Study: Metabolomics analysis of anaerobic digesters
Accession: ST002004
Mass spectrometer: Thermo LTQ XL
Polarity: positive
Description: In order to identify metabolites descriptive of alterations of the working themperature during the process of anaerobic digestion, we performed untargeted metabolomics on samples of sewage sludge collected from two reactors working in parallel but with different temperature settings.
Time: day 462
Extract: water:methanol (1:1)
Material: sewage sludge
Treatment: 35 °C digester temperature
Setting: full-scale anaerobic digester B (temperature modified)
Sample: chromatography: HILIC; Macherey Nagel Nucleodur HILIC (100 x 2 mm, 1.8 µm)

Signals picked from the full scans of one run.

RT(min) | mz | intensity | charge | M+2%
15.19 | 164.090 | 8.5e3 | - | -
15.20 | 98.975 | 3.0e4 | - | -
15.20 | 207.159 | 1.9e4 | - | -
15.20 | 163.968 | 1.2e4 | - | -
15.22 | 218.150 | 2.4e4 | - | -
15.22 | 197.960 | 1.0e4 | - | -
15.23 | 114.091 | 2.2e4 | - | -
15.25 | 325.071 | 2.2e4 | - | -
15.25 | 243.287 | 9.9e3 | - | -
15.25 | 122.964 | 8.0e3 | - | -
15.28 | 200.028 | 3.7e4 | - | -
15.28 | 81.520 | 1.7e4 | - | -
15.28 | 105.042 | 1.3e4 | - | -
15.29 | 287.117 | 1.5e5 | - | -
15.29 | 463.303 | 1.7e4 | - | -
15.29 | 256.951 | 1.5e4 | - | -
15.29 | 301.984 | 1.4e4 | - | -
15.29 | 256.953 | 1.4e4 | - | -
15.29 | 208.012 | 1.1e4 | - | -
15.29 | 130.058 | 9.6e3 | - | -
15.29 | 212.087 | 9.1e3 | - | -
15.31 | 200.019 | 3.5e4 | - | -
15.31 | 164.171 | 2.1e4 | - | -
15.31 | 286.120 | 1.9e4 | - | -
15.31 | 200.032 | 1.4e4 | - | -
15.31 | 143.994 | 1.3e4 | - | -
15.31 | 164.094 | 1.2e4 | - | -
15.31 | 163.132 | 1.2e4 | - | -
15.31 | 175.001 | 1.2e4 | - | -
15.31 | 414.321 | 1.1e4 | - | -
15.31 | 164.130 | 9.8e3 | - | -
15.31 | 79.991 | 8.8e3 | - | -
15.32 | 90.526 | 1.2e4 | - | -
15.35 | 201.072 | 8.3e3 | - | -
15.37 | 123.091 | 3.4e5 | - | -
15.37 | 239.106 | 1.0e4 | - | -
15.38 | 98.975 | 2.5e4 | - | -
15.38 | 320.524 | 1.2e4 | - | -
15.38 | 176.139 | 1.1e4 | - | -
15.40 | 139.992 | 1.1e4 | - | -
15.41 | 164.079 | 2.4e4 | - | -
15.41 | 164.091 | 9.0e3 | - | -
15.43 | 88.075 | 2.1e5 | - | -
15.43 | 104.992 | 3.2e4 | - | -
15.43 | 65.019 | 1.3e4 | - | -
15.44 | 305.157 | 1.0e4 | - | -
15.45 | 241.529 | 2.7e4 | - | -
15.45 | 196.918 | 1.3e4 | - | -
15.47 | 218.150 | 1.2e4 | - | -
15.48 | 74.096 | 2.6e5 | - | -
15.48 | 256.939 | 5.5e4 | - | -
15.48 | 198.950 | 1.7e4 | - | -
15.48 | 309.099 | 1.5e4 | - | -
15.48 | 213.934 | 1.1e4 | - | -
15.48 | 259.060 | 1.1e4 | - | -
15.48 | 223.010 | 9.0e3 | - | -
15.50 | 164.125 | 1.6e4 | - | -
15.50 | 99.091 | 1.4e4 | - | -
15.50 | 61.047 | 1.3e4 | - | -
15.51 | 165.115 | 1.8e4 | - | -
15.51 | 370.295 | 1.1e4 | - | -
15.51 | 164.122 | 1.1e4 | - | -
15.53 | 289.113 | 8.1e3 | - | -
15.56 | 74.096 | 2.6e5 | - | -
15.57 | 200.018 | 2.7e4 | - | -
15.57 | 77.071 | 2.5e4 | - | -
15.57 | 114.091 | 1.8e4 | - | -
15.57 | 354.907 | 1.7e4 | - | -
15.57 | 163.132 | 1.2e4 | - | -
15.57 | 175.001 | 1.2e4 | - | -
15.57 | 177.007 | 8.4e3 | - | -
15.59 | 105.042 | 1.8e4 | - | -
15.59 | 267.172 | 1.2e4 | - | -
15.59 | 158.980 | 1.1e4 | - | -
15.59 | 303.068 | 8.6e3 | - | -
15.60 | 82.026 | 1.5e4 | - | -
15.62 | 326.067 | 1.8e4 | - | -
15.62 | 99.091 | 1.6e4 | - | -
15.62 | 507.328 | 1.0e4 | - | -
15.62 | 261.130 | 9.7e3 | - | -
15.63 | 118.086 | 3.0e4 | - | -
15.63 | 370.295 | 1.1e4 | - | -
15.63 | 158.002 | 8.4e3 | - | -
15.65 | 277.477 | 1.7e4 | - | -
15.65 | 80.993 | 1.4e4 | - | -
15.66 | 74.096 | 3.1e5 | - | -
15.66 | 81.987 | 3.2e4 | - | -
15.66 | 151.096 | 1.6e4 | - | -
15.66 | 158.986 | 1.5e4 | - | -
15.66 | 164.124 | 9.8e3 | - | -
15.66 | 261.047 | 8.7e3 | - | -
15.68 | 105.042 | 1.8e4 | - | -
15.68 | 191.022 | 9.3e3 | - | -
15.69 | 286.107 | 2.1e4 | - | -
15.69 | 193.143 | 1.4e4 | - | -
15.69 | 138.938 | 1.0e4 | - | -
15.69 | 98.965 | 8.6e3 | - | -
15.69 | 306.264 | 8.1e3 | - | -
15.71 | 164.113 | 1.0e5 | - | -
15.71 | 200.027 | 3.2e4 | - | -
